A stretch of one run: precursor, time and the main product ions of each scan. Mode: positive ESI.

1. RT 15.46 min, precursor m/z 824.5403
104.1067	3
692.8987	3
697.4800	2
699.8048	3
756.5421	2
782.3120	3
809.5171	3
819.5186	2
820.6994	7
824.5400	100

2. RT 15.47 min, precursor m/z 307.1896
239.0930	2
239.2335	1
242.9458	2
243.0441	6
251.1240	5
274.9051	6
276.0764	1
288.9380	2
290.2402	4
307.1880	100

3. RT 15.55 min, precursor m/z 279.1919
57.0692	18
149.0245	100
188.9973	6
199.0326	4
205.1585	7
214.9081	4
242.9421	9
260.9733	7
279.1955	25

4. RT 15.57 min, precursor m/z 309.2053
84.0818	9
129.0646	7
167.1031	3
207.1397	17
212.9102	3
217.1255	7
244.9148	6
247.8850	6
286.1153	9
309.2050	100

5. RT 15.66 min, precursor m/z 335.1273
151.0755	7
165.0891	4
242.2799	6
258.9979	12
259.0582	1
289.1973	1
303.1425	1
317.1999	3
335.1243	100

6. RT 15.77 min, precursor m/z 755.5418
146.9820	1
335.1227	1
696.4603	2
697.5284	1
755.5430	100

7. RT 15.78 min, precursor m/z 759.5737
146.9835	3
184.0753	6
301.1377	2
363.2303	1
464.0463	3
713.1588	1
717.2852	1
734.5701	3
737.0420	2
759.5745	100

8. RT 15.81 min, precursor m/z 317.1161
69.0675	75
105.0676	100
171.1174	44
190.9951	36
201.1629	31
202.9834	27
209.1424	75
266.9275	61
273.0183	34
299.1381	97

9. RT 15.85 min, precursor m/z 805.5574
86.0971	1
413.2785	1
414.2633	2
452.1671	1
462.1488	1
610.7198	1
764.6501	5
773.9210	2
789.7950	2
805.5571	100

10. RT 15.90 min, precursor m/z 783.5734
86.0968	11
146.9828	19
184.0740	100
185.0771	13
578.5215	6
600.5027	6
724.4977	5
783.5727	25

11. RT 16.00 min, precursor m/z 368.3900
71.0833	2
97.1041	3
109.1009	4
136.0733	4
211.0902	4
256.9958	7
287.0094	13
288.0062	3
319.0317	4
368.3893	100

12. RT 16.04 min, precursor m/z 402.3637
83.0843	6
86.0967	6
283.2641	100
295.1945	19
327.2189	5
384.3664	9
402.3635	26

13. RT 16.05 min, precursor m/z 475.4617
53.0374	8
57.0706	9
107.0492	52
149.0619	26
193.0290	5
395.0062	5
425.1475	4
443.2438	4
459.9023	10
475.4619	100

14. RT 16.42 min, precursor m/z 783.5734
146.9829	13
184.0732	100
185.0782	13
600.5096	6
724.4982	13
783.5728	35

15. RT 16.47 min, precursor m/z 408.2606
195.1246	11
214.1883	6
375.9706	9
385.4425	9
391.2812	4
391.3472	6
391.7824	16
392.2881	8
392.7830	28
408.2597	100

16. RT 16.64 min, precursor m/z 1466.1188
104.1081	4
124.9993	6
184.0744	78
185.0777	3
706.5399	5
732.5527	46
733.5594	6
734.5701	37
782.5626	4
1466.1152	100

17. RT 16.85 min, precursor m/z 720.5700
86.0981	100
86.9634	9
125.0013	15
184.0719	98
295.7168	18
417.2434	16
685.4265	16
697.8109	24

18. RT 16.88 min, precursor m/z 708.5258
184.0739	100
185.0769	33
186.0777	9
247.1294	8
495.2661	16
551.3291	19
552.3240	14
591.7791	8
607.3940	68
663.4552	38

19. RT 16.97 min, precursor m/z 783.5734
71.0793	5
146.9830	16
184.0742	100
185.0772	14
578.5258	7
600.5054	15
724.4940	13
783.5740	39

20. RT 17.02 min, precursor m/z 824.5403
57.0685	5
86.0986	11
117.0925	7
146.9815	7
478.3286	8
573.4898	8
682.5565	7
697.4810	19
756.5521	100
757.5510	9

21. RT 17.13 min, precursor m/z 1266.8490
756.5375	2
760.5915	1
781.5511	1
782.5666	17
783.5745	1
930.6494	1
1257.2157	1
1266.8513	100

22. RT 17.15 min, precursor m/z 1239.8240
184.0770	2
658.2427	1
697.2856	1
697.9655	2
754.5371	12
755.5384	15
756.5512	18
1216.3278	2
1236.2018	1
1239.8223	100

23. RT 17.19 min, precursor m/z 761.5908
184.0740	100
185.0770	16
761.5881	13

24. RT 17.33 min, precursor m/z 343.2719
58.0730	6
130.1601	30
131.1632	49
132.1635	19
157.1417	5
158.1398	4
279.2173	100
280.2180	5
311.1637	5

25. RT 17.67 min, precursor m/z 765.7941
130.1603	12
369.3860	100
397.4164	33
478.3331	9

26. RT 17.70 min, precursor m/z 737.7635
130.1599	4
184.0743	45
185.0775	11
186.0777	13
369.3855	100

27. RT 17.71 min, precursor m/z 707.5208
184.0743	100
185.0767	16
478.3311	6
497.3501	4

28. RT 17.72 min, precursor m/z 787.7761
184.0736	65
185.0781	17
391.3677	80
419.3984	100

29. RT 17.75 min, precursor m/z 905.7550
391.3694	7
397.4165	22
509.5412	12
537.3781	100
538.3816	5

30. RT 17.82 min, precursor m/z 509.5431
133.0863	2
325.8299	1
327.2029	12
351.2087	2
445.0030	2
474.8160	2
492.8843	2
493.3830	1
494.2096	1
509.5418	100

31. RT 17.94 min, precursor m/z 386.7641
83.0823	4
86.0958	14
295.1949	100
296.1982	18

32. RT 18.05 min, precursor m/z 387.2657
86.0959	21
163.0158	5
295.1957	100
296.1985	22

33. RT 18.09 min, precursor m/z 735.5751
184.0737	100
185.0776	16
735.5756	10

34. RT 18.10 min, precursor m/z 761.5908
184.0736	100
185.0777	20
738.2684	4
761.5851	13

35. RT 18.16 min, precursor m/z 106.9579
56.9405	8
59.0075	36
68.9523	7
74.9309	100
75.0021	73
77.0045	7
77.0172	6
78.9246	5
85.0144	5
89.0193	24

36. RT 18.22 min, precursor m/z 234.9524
84.9604	28
126.9449	11
145.0154	11
160.8823	25
161.9062	17
172.9316	15
185.0022	11
188.9482	22
202.9347	11
216.9385	100

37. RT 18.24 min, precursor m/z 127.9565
51.9386	25
71.9286	23
79.0147	38
81.9498	17
84.9570	15
99.9330	16
100.9319	28
109.0217	9
119.0033	20
127.9543	100

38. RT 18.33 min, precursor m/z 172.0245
116.9542	7
139.9554	2
148.9470	6
153.9547	8
153.9767	1
154.0323	2
160.9360	4
172.0245	100

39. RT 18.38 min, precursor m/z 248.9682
141.1486	21
216.9161	41
216.9877	43
217.0072	43
217.0571	19
230.8982	32
230.9602	25
230.9768	26
232.9268	39
248.9677	100

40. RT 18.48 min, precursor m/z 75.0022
58.9708	3
65.9642	23
65.9763	60
75.0026	100

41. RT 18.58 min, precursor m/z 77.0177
58.9713	20
59.0065	16
59.0302	55
68.9807	4
75.0007	22
77.0168	100

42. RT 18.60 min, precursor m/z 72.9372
50.4918	42
50.9918	29
55.0541	23
55.9678	3
58.9705	14
58.9796	3
59.0135	4
63.9890	55
64.0305	3
72.9370	100

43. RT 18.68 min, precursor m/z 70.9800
69.9889	1
70.9812	29
71.0497	100

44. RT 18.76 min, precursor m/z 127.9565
55.0073	69
71.9284	18
71.9688	18
84.9604	80
85.9521	12
99.9337	71
100.9307	33
110.0229	8
111.9352	41
127.9567	100

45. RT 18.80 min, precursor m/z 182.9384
134.9425	16
136.9301	100
136.9913	18
151.0000	39
151.0352	42
164.9418	27
164.9732	27
165.0513	32
173.9638	37
182.9405	61

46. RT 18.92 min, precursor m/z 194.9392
84.9600	100
96.9957	8
102.9317	10
130.9662	15
133.0059	7
137.0216	8
150.8707	10
150.9632	7
158.9769	7
166.9587	9

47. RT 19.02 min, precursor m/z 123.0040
58.9497	3
76.9971	5
90.9806	13
92.9909	7
94.9890	5
95.0093	64
104.9638	3
107.0096	8
112.9709	4
123.0046	100

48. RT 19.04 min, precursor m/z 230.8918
84.9582	15
180.9745	13
186.8986	16
198.9409	96
198.9838	37
211.9080	13
212.9547	19
213.0106	24
216.9933	26
230.8918	100

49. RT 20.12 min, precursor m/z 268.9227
88.9803	29
168.9924	12
172.9860	17
193.8841	10
214.7856	12
214.9392	14
218.9384	41
222.9187	54
232.9072	14
250.9112	100

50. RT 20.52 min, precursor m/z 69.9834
69.9808	100
70.0353	38
70.0619	27

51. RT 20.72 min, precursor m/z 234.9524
165.0891	8
191.1746	3
198.8852	6
203.1629	3
206.9396	9
216.9390	27
220.0135	3
220.8946	18
225.8966	9
234.9532	100

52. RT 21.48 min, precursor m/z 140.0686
53.0002	16
78.9861	9
94.9528	16
96.0782	100
112.9232	14
112.9346	19
112.9566	19
122.9434	4
132.9032	22
140.0704	74

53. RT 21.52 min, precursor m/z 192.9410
84.9600	100
114.9857	9
126.9597	11
128.9660	34
128.9870	7
135.0462	10
142.9435	9
174.8937	20
174.9718	27
192.9433	13

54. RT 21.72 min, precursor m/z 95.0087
75.0015	17
76.9267	4
76.9638	15
89.9646	5
92.9912	11
93.0102	1
95.0082	100

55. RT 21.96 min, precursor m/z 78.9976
60.9866	49
76.9975	6
78.9964	100

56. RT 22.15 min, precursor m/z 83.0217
55.0519	73
56.9623	63
59.9623	100
66.9841	8

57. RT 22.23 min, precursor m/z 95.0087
58.9603	8
62.9845	8
64.9967	22
75.0041	23
76.9268	2
76.9634	12
76.9970	7
95.0089	100

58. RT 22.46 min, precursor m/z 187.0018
124.9872	3
136.9277	2
154.9517	13
158.9023	7
168.9235	6
168.9566	42
168.9917	27
172.1683	3
177.8956	3
187.0048	100

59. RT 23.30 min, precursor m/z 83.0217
54.9998	42
59.9681	45
64.9845	100
80.9799	79

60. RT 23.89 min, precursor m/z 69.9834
70.0633	100
70.0992	3

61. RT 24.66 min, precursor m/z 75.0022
50.9733	47
56.9645	31
57.0329	15
57.2048	3
60.9655	23
65.9791	54
75.0023	100

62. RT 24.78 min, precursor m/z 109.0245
56.9905	3
76.9274	7
80.9916	30
90.9035	8
90.9794	19
95.0084	7
99.9573	8
99.9745	9
106.9905	3
109.0246	100

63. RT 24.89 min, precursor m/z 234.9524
198.9342	6
199.0076	12
216.9183	15
216.9424	98
216.9836	15
217.9158	11
234.9498	100

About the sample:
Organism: Mus musculus
Acquired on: 6545 Q-TOF LC/MS
This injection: material: bronchoalveolar lavage fluid; extract: chloroform-methanol-water (1:3:1); health: ARDS model; latitude and longitude as deposited: 40.00 N, 83.02 W; treatment: LPS ARDS plus IL10 engineered EVs
Title: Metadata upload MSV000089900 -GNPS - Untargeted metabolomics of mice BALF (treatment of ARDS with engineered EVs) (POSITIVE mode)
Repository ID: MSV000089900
